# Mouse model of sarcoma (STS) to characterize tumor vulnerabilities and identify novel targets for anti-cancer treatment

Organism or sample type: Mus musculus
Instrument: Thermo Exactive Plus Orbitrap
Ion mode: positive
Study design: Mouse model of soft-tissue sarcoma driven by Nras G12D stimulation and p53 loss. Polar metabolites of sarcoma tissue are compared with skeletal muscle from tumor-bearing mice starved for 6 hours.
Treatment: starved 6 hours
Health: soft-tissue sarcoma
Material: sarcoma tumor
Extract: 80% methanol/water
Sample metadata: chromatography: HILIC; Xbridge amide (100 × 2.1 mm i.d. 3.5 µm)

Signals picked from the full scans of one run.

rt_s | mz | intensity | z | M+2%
469 | 664.117 | 3.2e6 | 1 | -
469 | 364.066 | 1.7e6 | 1 | -
469 | 118.061 | 1.4e6 | - | -
469 | 85.028 | 5.3e5 | - | -
470 | 243.027 | 1.6e7 | 1 | 2
470 | 109.029 | 4.1e6 | 1 | -
470 | 76.039 | 2.9e6 | 1 | -
470 | 350.085 | 2.2e6 | 1 | -
470 | 428.037 | 1.5e6 | 1 | -
470 | 392.107 | 1.5e6 | 1 | -
470 | 163.110 | 8.6e5 | - | -
470 | 194.118 | 7.5e5 | - | -
470 | 175.108 | 7.1e5 | - | -
470 | 123.056 | 6.9e5 | - | -
470 | 102.092 | 5.2e5 | - | -
471 | 127.039 | 1.8e7 | 1 | -
471 | 225.016 | 1.4e7 | 1 | 1
471 | 521.068 | 1.1e7 | 1 | 4
471 | 120.066 | 1.1e7 | 1 | -
471 | 261.037 | 1.0e7 | 1 | 2
471 | 207.006 | 8.4e6 | 1 | -
471 | 380.096 | 5.7e6 | 1 | 2
471 | 278.064 | 3.2e6 | 1 | -
471 | 489.115 | 2.6e6 | 1 | -
471 | 283.019 | 2.3e6 | 1 | -
471 | 503.057 | 1.5e6 | - | -
471 | 609.085 | 1.4e6 | 1 | -
471 | 99.044 | 1.1e6 | - | -
471 | 104.103 | 8.3e5 | 1 | -
471 | 335.074 | 8.3e5 | - | -
471 | 112.051 | 5.5e5 | - | -
473 | 336.069 | 1.6e7 | 1 | 2
473 | 76.039 | 5.9e6 | 1 | -
473 | 322.071 | 4.0e6 | 1 | -
473 | 76.076 | 3.9e6 | 1 | -
473 | 364.101 | 2.2e6 | - | -
473 | 613.160 | 2.0e6 | 1 | 9
473 | 74.060 | 1.9e6 | - | -
473 | 102.055 | 1.8e6 | 1 | -
473 | 339.097 | 1.4e6 | - | -
